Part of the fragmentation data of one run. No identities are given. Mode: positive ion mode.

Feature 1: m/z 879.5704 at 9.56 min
# >30%
291.073 / 284.051 / 309.083 / 327.094 / 248.032 / 249.067 / 266.045 / 184.038 / 273.062
# 5-30%
193.095 / 206.019 / 876.724 / 168.061 / 877.592 / 879.560 / 672.476 / 523.476 / 377.191 / 292.074 / 285.054 / 877.703 / 877.548

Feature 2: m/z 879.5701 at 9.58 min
# >30%
291.073 / 327.097 / 284.052 / 249.063 / 309.087 / 266.042 / 184.036
# 5-30%
273.065 / 248.033 / 193.097 / 292.073 / 194.097 / 168.068 / 876.728 / 251.059 / 250.060 / 521.451 / 328.106 / 245.087 / 185.032 / 877.718 / 275.065

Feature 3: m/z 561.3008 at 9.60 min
# >30%
295.208 / 394.315 / 282.277
# 5-30%
395.316 / 189.165 / 310.309 / 247.206 / 296.213 / 177.165 / 251.050 / 259.239 / 294.227 / 558.504 / 377.194 / 559.511 / 360.326 / 261.222 / 243.221 / 281.296 / 313.260 / 309.277 / 396.315

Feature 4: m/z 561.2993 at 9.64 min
# >30%
295.209 / 394.313 / 296.214 / 360.325
# 5-30%
312.235 / 395.315 / 559.501 / 282.276 / 310.311 / 251.042 / 297.211 / 197.135 / 377.186 / 248.209 / 261.220 / 247.207 / 181.109 / 559.415 / 392.289 / 264.236 / 267.209 / 461.301

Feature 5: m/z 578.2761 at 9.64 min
# >30%
356.112 / 299.165 / 207.140 / 522.214 / 364.356 / 466.152
# 5-30%
208.139 / 365.368 / 391.210 / 523.230 / 213.091 / 217.102 / 377.188 / 311.218 / 171.085 / 243.099 / 316.080 / 465.346 / 508.324 / 357.113 / 575.457 / 330.312

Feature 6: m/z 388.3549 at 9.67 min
# >30%
304.174 / 386.251 / 305.176
# 5-30%
306.180 / 388.351
# <5%
307.170 / 233.122 / 285.294 / 206.055

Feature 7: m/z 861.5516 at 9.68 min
# >30%
415.174 / 527.299 / 471.239
# 5-30%
283.261 / 563.224 / 416.177 / 472.239 / 528.306 / 619.288 / 731.414 / 675.351 / 366.369 / 732.422 / 529.314 / 584.365 / 581.238 / 676.358 / 493.353 / 473.242 / 859.603 / 583.361 / 582.237

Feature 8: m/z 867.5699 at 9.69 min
# >30%
291.074 / 284.053 / 327.097 / 266.043 / 593.274 / 249.063 / 309.085 / 248.031 / 193.098
# 5-30%
184.037 / 592.268 / 273.064 / 533.255 / 283.262 / 366.372 / 231.054 / 206.024 / 292.078 / 168.066 / 310.087 / 594.276 / 267.044

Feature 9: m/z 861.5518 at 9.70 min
# >30%
283.263 / 415.173 / 527.301 / 471.236 / 861.551 / 472.240
# 5-30%
619.290 / 528.305 / 675.354 / 496.369 / 676.349 / 367.385 / 731.404 / 732.422 / 273.059 / 859.182 / 417.181 / 318.073 / 497.336 / 500.174 / 563.227 / 577.365

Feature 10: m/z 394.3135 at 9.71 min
# >30%
392.389 / 275.277
# 5-30%
392.296 / 191.175 / 311.306 / 310.322 / 177.163 / 256.252 / 292.310 / 223.205 / 193.193 / 365.301 / 310.153 / 392.201 / 366.236 / 293.288 / 293.211 / 353.170 / 230.086 / 391.298 / 291.324 / 205.193

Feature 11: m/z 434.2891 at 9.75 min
# >30%
248.032 / 432.327 / 266.045 / 193.097 / 431.339 / 299.255 / 434.284 / 284.051 / 249.068 / 291.071 / 309.089
# 5-30%
309.312 / 253.200 / 263.140 / 284.090 / 305.319 / 264.181 / 193.165 / 197.134 / 206.017 / 265.196 / 333.236

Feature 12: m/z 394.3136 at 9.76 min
# >30%
392.388
# 5-30%
310.312 / 311.314 / 275.270 / 199.966 / 254.248
# <5%
232.183 / 177.164 / 345.353 / 276.278 / 312.315 / 238.213 / 322.308 / 392.442 / 217.170 / 269.266 / 167.996 / 196.178 / 219.206

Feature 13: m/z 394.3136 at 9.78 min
# >30%
392.390 / 310.311
# 5-30%
275.276 / 293.284 / 196.167 / 292.298 / 198.185 / 254.247 / 177.163 / 276.277 / 199.966 / 392.202 / 240.232
# <5%
305.220 / 266.245 / 281.263 / 294.286 / 205.200 / 273.970 / 203.138 / 269.267 / 268.297

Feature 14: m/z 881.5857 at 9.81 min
# >30%
323.101 / 341.111 / 284.053 / 198.056 / 305.087
# 5-30%
266.047 / 248.034 / 342.118 / 193.096 / 879.559 / 249.063 / 324.105 / 168.067 / 309.094 / 419.229 / 291.076 / 184.035 / 327.090 / 250.041 / 263.078 / 865.505 / 292.080

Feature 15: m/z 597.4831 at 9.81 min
# >30%
264.124 / 387.211
# 5-30%
282.134 / 595.453 / 236.133 / 190.122 / 401.230 / 218.115 / 488.299 / 319.150 / 265.128 / 262.103 / 427.213 / 192.140 / 473.208 / 595.316 / 233.110 / 377.323 / 266.130 / 216.094 / 203.056 / 331.147

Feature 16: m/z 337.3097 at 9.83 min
# >30%
256.265
# 5-30%
257.265
# <5%
335.324

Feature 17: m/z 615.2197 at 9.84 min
# >30%
448.234 / 449.237
# 5-30%
167.992 / 450.228 / 169.000 / 280.265

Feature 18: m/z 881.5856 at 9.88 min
# >30%
323.101 / 341.111 / 284.052 / 198.052
# 5-30%
305.090 / 266.042 / 342.112 / 324.101 / 248.031 / 306.093 / 285.056 / 249.067 / 291.075
# <5%
328.099 / 343.121 / 327.094 / 263.077 / 206.019 / 879.557

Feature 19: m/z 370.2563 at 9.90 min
# >30%
370.256
# 5-30%
285.296 / 314.191 / 272.152 / 286.304 / 286.170 / 288.178 / 300.172 / 204.082
# <5%
244.116 / 368.389 / 232.114 / 258.137 / 260.149 / 315.198 / 176.056 / 179.993 / 216.082 / 301.192 / 368.258 / 222.042 / 185.130

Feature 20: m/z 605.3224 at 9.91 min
# >30%
181.042 / 213.013 / 396.146
# 5-30%
419.236 / 602.557 / 304.236 / 557.993 / 193.125 / 213.161 / 272.238 / 603.567 / 475.310 / 173.136 / 544.375 / 257.077 / 322.135 / 187.133 / 279.133 / 221.163 / 603.400 / 257.238 / 558.554

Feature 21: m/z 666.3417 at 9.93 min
# >30%
351.269 / 666.341
# 5-30%
352.272 / 356.111 / 523.478 / 510.460 / 247.210 / 664.474 / 353.275 / 509.456 / 299.255 / 610.278 / 500.360 / 273.229 / 443.305 / 499.352 / 239.102 / 295.208 / 189.124 / 664.587 / 404.123
# <5%
219.170

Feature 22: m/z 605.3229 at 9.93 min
# >30%
602.398 / 396.138 / 221.112 / 397.146 / 181.048 / 603.401 / 272.237
# 5-30%
297.279 / 362.197 / 213.018 / 491.191 / 283.099 / 521.434 / 248.999 / 213.164 / 340.080 / 591.246 / 187.154 / 255.084 / 438.430 / 201.174 / 287.239

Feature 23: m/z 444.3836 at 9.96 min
# >30%
309.280 / 256.263 / 338.344 / 339.347
# 5-30%
257.267 / 206.056 / 310.285 / 442.457 / 327.157 / 442.288 / 280.219 / 209.136 / 386.281 / 444.387 / 258.271 / 360.357 / 205.192 / 188.128 / 203.178 / 261.173 / 212.149 / 349.229

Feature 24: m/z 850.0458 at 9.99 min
# >30%
808.001
# 5-30%
809.005 / 847.559 / 535.473 / 283.265 / 848.541
# <5%
222.074 / 380.132 / 580.311 / 787.528 / 799.605 / 295.268 / 332.239 / 388.165 / 433.222 / 645.344

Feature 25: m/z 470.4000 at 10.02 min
# >30%
364.357
# 5-30%
468.452 / 365.361 / 184.189 / 231.145 / 385.243 / 282.271 / 195.178 / 213.145 / 245.195 / 339.198 / 422.365 / 272.208 / 291.200 / 364.395 / 199.986 / 470.397 / 233.131 / 294.169 / 377.245 / 199.184 / 389.300

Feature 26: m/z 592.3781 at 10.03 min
# >30%
592.377
# 5-30%
560.348 / 561.358
# <5%
482.314 / 364.348 / 590.549 / 514.325 / 336.336 / 483.305 / 310.319 / 356.207 / 468.157 / 368.072 / 311.314 / 564.247 / 308.297 / 332.230 / 184.130 / 426.245 / 289.233 / 488.250 / 516.333

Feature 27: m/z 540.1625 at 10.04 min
# >30%
291.099 / 373.177
# 5-30%
292.100 / 293.092 / 341.203 / 374.180 / 375.174
# <5%
258.115 / 369.318

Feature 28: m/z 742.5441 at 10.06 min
# >30%
186.078 / 550.495 / 204.089 / 195.001 / 551.489 / 419.211 / 549.477 / 552.503
# 5-30%
740.443 / 603.540 / 433.231 / 605.589 / 313.274 / 573.505 / 429.309 / 739.445 / 432.221 / 599.362 / 446.230 / 296.337 / 445.253 / 338.339

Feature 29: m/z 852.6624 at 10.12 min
# >30%
852.658 / 808.003
# 5-30%
284.264 / 309.285 / 809.015 / 283.265 / 850.600
# <5%
758.954 / 849.562 / 311.282 / 198.966 / 310.278 / 220.214 / 301.141 / 337.154 / 850.557 / 365.149 / 335.106 / 439.325 / 457.994 / 346.273 / 240.198

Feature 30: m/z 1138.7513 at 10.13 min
# >30%
731.416 / 785.351 / 675.354 / 729.286 / 841.422 / 563.225 / 786.358 / 732.416 / 730.300 / 619.287 / 842.425 / 787.462 / 620.285 / 564.235
# 5-30%
843.540 / 676.357 / 788.498 / 844.565 / 733.427 / 787.350 / 565.238 / 527.307

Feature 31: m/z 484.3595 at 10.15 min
# >30%
207.117 / 430.275 / 429.269 / 481.512 / 431.271 / 471.322 / 222.114 / 220.112 / 452.416 / 226.080 / 320.244 / 286.117 / 289.135 / 204.137 / 340.294 / 352.221 / 338.325 / 481.345 / 482.354 / 400.258 / 261.100 / 203.144

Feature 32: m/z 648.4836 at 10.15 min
# >30%
286.144 / 378.229 / 304.158 / 379.233 / 509.458 / 646.248 / 360.215 / 406.224 / 287.146 / 177.086 / 322.159 / 193.120 / 245.117 / 646.431
# 5-30%
190.123 / 645.468 / 265.120 / 416.274 / 596.167 / 178.088 / 209.149 / 522.423

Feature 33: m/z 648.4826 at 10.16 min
# >30%
286.142 / 406.221 / 378.224 / 646.256 / 304.156 / 322.166 / 360.217
# 5-30%
509.448 / 379.228 / 332.227 / 490.357 / 190.125 / 308.296 / 462.284 / 255.105 / 307.171 / 266.181 / 287.148 / 463.288 / 290.136 / 265.177 / 536.353

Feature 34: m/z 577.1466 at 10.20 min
# >30%
410.161 / 187.111 / 411.167 / 243.175
# 5-30%
354.099 / 412.158 / 215.181 / 261.129 / 188.116 / 577.148 / 382.165 / 355.104 / 229.160
# <5%
244.180

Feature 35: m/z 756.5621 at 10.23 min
# >30%
204.087 / 186.076
# 5-30%
205.091 / 394.411 / 187.081
# <5%
299.260 / 711.957

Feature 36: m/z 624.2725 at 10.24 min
# >30%
624.270 / 568.209
# 5-30%
512.139 / 569.219 / 417.198 / 570.213 / 622.026 / 621.421 / 361.144 / 305.078 / 289.095 / 418.198 / 346.173 / 387.228 / 565.342 / 498.086 / 306.076
# <5%
455.242 / 454.443 / 308.298 / 175.016 / 289.039

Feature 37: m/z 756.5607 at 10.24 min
# >30%
204.088 / 186.076
# 5-30%
394.403 / 205.089 / 195.003
# <5%
395.409 / 523.469 / 187.076 / 711.960 / 206.092 / 634.334 / 433.228 / 753.636 / 313.090

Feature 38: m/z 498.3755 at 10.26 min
# >30%
207.117
# 5-30%
496.348 / 208.117 / 241.104 / 175.013 / 498.379 / 495.433 / 329.225 / 209.007 / 227.181 / 210.127 / 439.317 / 301.196 / 218.158 / 336.188 / 334.163 / 245.243 / 258.250 / 311.104 / 427.035 / 495.468 / 284.285

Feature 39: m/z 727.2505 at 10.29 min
# >30%
560.265 / 561.268
# 5-30%
562.265 / 294.135 / 356.115 / 535.473 / 299.258
# <5%
247.208 / 536.471 / 313.270 / 563.261 / 391.280

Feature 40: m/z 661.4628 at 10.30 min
# >30%
509.454 / 523.472 / 251.106 / 225.093 / 319.170
# 5-30%
215.049 / 510.466 / 309.089 / 551.342 / 227.107 / 203.183 / 273.114 / 241.089 / 550.368 / 646.497 / 239.110 / 265.118 / 524.483 / 317.194 / 293.161 / 173.127 / 294.193

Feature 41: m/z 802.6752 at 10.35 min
# >30%
283.265 / 309.279
# 5-30%
310.281 / 284.267
# <5%
311.282 / 281.251 / 285.280 / 800.545

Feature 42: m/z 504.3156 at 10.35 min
# >30%
376.213 / 404.206 / 405.211
# 5-30%
377.215 / 406.206 / 338.340 / 242.284 / 266.192 / 378.213 / 344.247 / 489.409 / 299.315 / 379.219
# <5%
167.995 / 280.153 / 434.445 / 352.368 / 502.460 / 336.319 / 305.214 / 187.108 / 255.209

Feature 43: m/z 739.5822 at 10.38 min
# >30%
308.149 / 549.487
# 5-30%
550.493 / 290.139 / 309.151 / 262.145 / 244.131 / 306.133 / 299.256 / 195.005 / 313.277 / 272.131 / 326.162 / 551.493 / 216.141 / 737.500 / 233.113
# <5%
204.089 / 234.149 / 280.154 / 310.163 / 324.144

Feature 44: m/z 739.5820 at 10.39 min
# >30%
308.149 / 549.484
# 5-30%
550.492 / 309.151 / 290.141 / 299.258 / 288.121 / 244.134 / 262.143 / 280.157 / 326.156 / 234.150 / 313.273 / 195.001 / 216.137 / 551.494
# <5%
737.600 / 684.524 / 571.465 / 272.136 / 291.144 / 251.090

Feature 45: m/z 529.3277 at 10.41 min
# >30%
430.223 / 402.229 / 431.225
# 5-30%
403.235 / 433.217 / 268.299 / 432.216 / 364.299 / 187.184 / 430.307 / 168.000 / 237.066
# <5%
282.284 / 512.504 / 167.988 / 245.142 / 458.200 / 188.140 / 207.012 / 226.122 / 527.409 / 180.009

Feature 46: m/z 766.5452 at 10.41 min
# >30%
766.544
# 5-30%
524.318 / 578.520 / 576.504 / 577.519 / 575.504 / 455.334
# <5%
233.174 / 195.002 / 217.953 / 764.652 / 325.284 / 247.099 / 191.133 / 549.485 / 525.304 / 672.549 / 579.529 / 602.537 / 453.214 / 602.323 / 245.081

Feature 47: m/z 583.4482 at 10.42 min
# >30%
191.011 / 247.074
# 5-30%
581.435 / 248.084 / 303.142 / 283.283 / 192.014 / 208.160 / 193.008 / 580.768 / 259.243 / 168.057 / 179.991 / 345.324 / 416.209 / 299.262 / 344.259 / 283.256 / 421.262
# <5%
540.419 / 253.192 / 209.020

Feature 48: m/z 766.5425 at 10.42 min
# >30%
766.545
# 5-30%
577.519 / 575.507 / 576.512 / 578.522 / 722.020 / 177.104 / 549.488 / 525.332 / 263.232 / 347.223 / 251.241 / 764.631 / 275.199 / 195.008 / 524.313 / 733.468 / 555.406 / 511.242 / 229.203 / 764.451 / 542.255

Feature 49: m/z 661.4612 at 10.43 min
# >30%
523.471
# 5-30%
509.457 / 524.473 / 207.211 / 510.457 / 241.084 / 658.512 / 299.257
# <5%
659.493 / 661.452 / 187.081 / 309.091 / 199.072 / 257.225 / 549.345 / 601.463 / 251.101 / 237.134

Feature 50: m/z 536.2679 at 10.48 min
# >30%
295.208
# 5-30%
296.212 / 369.281 / 282.277 / 297.206 / 313.218 / 225.130 / 277.198 / 226.133
# <5%
534.505 / 239.144 / 251.046

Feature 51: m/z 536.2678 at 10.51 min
# >30%
295.210
# 5-30%
296.213 / 369.283 / 282.280 / 370.284 / 313.222 / 197.135 / 267.215 / 283.278
# <5%
181.100 / 183.118 / 167.990 / 305.225 / 241.141 / 165.093 / 193.107 / 486.519 / 504.349 / 368.274 / 298.268

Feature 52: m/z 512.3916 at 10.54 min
# >30%
207.118
# 5-30%
383.824 / 278.253 / 208.121 / 402.351 / 346.276 / 203.184 / 344.339 / 510.490 / 282.279 / 209.009 / 378.187 / 383.261 / 386.181 / 345.327 / 254.232 / 477.148 / 251.215 / 360.326 / 442.404 / 510.250 / 510.388

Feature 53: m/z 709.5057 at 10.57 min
# >30%
691.485 / 523.470 / 692.487 / 565.345
# 5-30%
706.521 / 313.279 / 524.478 / 299.256 / 535.476 / 566.344 / 453.219 / 552.509 / 579.367 / 314.278 / 707.527 / 567.351 / 537.493 / 550.408 / 580.362 / 551.506 / 300.257 / 439.214

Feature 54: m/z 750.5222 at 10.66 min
# >30%
691.487 / 692.486 / 565.343
# 5-30%
579.361 / 566.343 / 693.498 / 577.525 / 575.500 / 439.214 / 551.323 / 580.356 / 748.499 / 581.369 / 312.256 / 195.008 / 747.464 / 309.270 / 311.253 / 488.334 / 415.351
# <5%
317.153 / 523.476

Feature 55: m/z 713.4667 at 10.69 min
# >30%
713.464 / 523.472
# 5-30%
524.473 / 195.002 / 299.261 / 693.497 / 558.458 / 535.477 / 566.342 / 710.366
# <5%
525.480 / 538.500 / 313.279 / 692.481 / 655.385 / 192.006 / 285.238 / 536.479 / 710.497 / 711.386 / 377.341 / 694.484

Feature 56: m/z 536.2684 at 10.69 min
# >30%
282.280 / 295.214 / 199.967
# 5-30%
277.212 / 233.190 / 493.513 / 188.159 / 300.063 / 243.213 / 370.254 / 250.183 / 271.183 / 369.277 / 515.424 / 534.430 / 426.167 / 191.180 / 252.186 / 270.281 / 197.100 / 261.221 / 297.200

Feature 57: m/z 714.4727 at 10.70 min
# >30%
523.473 / 714.470 / 524.474 / 195.003
# 5-30%
299.257 / 655.387 / 574.492 / 525.464 / 535.486 / 300.265 / 655.433 / 712.395 / 573.487 / 309.283
# <5%
693.479 / 557.460 / 525.507 / 695.499 / 551.494 / 477.379 / 536.483 / 575.511

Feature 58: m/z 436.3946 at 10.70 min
# >30%
436.396
# <5%
200.153 / 242.189 / 308.061 / 284.285 / 366.352 / 176.138 / 209.139 / 271.236 / 419.352 / 231.115 / 336.261 / 305.316 / 317.312 / 337.252 / 203.149 / 350.294 / 306.213 / 394.415 / 365.308 / 268.281 / 409.120

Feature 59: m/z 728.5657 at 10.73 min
# >30%
195.001 / 537.486 / 561.301 / 188.095 / 538.491 / 433.227 / 313.276 / 299.258
# 5-30%
360.328 / 189.093 / 539.492 / 247.110 / 271.241 / 725.531 / 427.247 / 537.536 / 536.478 / 394.322 / 726.410 / 551.509 / 240.077 / 247.219

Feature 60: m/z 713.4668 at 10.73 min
# >30%
713.469 / 523.473
# 5-30%
524.478 / 195.007 / 693.487 / 551.498 / 557.445 / 535.488
# <5%
299.258 / 710.831 / 309.283 / 300.261 / 387.228 / 687.494 / 453.219 / 530.380 / 573.502 / 475.357 / 474.330 / 233.037 / 192.001 / 217.057

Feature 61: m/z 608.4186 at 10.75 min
# >30%
467.233 / 537.319 / 608.416 / 397.156
# 5-30%
538.324 / 327.075 / 539.320 / 468.251 / 605.480 / 467.292 / 251.044 / 179.115 / 469.230 / 345.267 / 273.156 / 352.351 / 392.262 / 324.304 / 397.195 / 287.245 / 315.306 / 308.284

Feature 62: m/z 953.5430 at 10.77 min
# >30%
563.229 / 619.293 / 675.352 / 731.414 / 564.232
# 5-30%
676.358 / 620.297 / 415.174 / 406.187 / 732.421 / 711.292 / 471.238 / 307.264 / 565.229 / 388.175 / 416.183 / 733.413 / 621.296
# <5%
527.303 / 825.398 / 569.316 / 729.288

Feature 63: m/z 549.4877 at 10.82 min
# >30%
305.137 / 193.012
# 5-30%
306.138 / 215.051 / 323.146 / 299.261 / 476.474 / 194.014 / 193.103 / 268.260 / 175.982 / 307.143 / 103.959 / 195.133 / 464.921 / 324.323 / 383.246 / 325.151 / 206.103 / 324.181 / 385.357 / 549.487

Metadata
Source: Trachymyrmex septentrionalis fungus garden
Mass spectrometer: maXis
Study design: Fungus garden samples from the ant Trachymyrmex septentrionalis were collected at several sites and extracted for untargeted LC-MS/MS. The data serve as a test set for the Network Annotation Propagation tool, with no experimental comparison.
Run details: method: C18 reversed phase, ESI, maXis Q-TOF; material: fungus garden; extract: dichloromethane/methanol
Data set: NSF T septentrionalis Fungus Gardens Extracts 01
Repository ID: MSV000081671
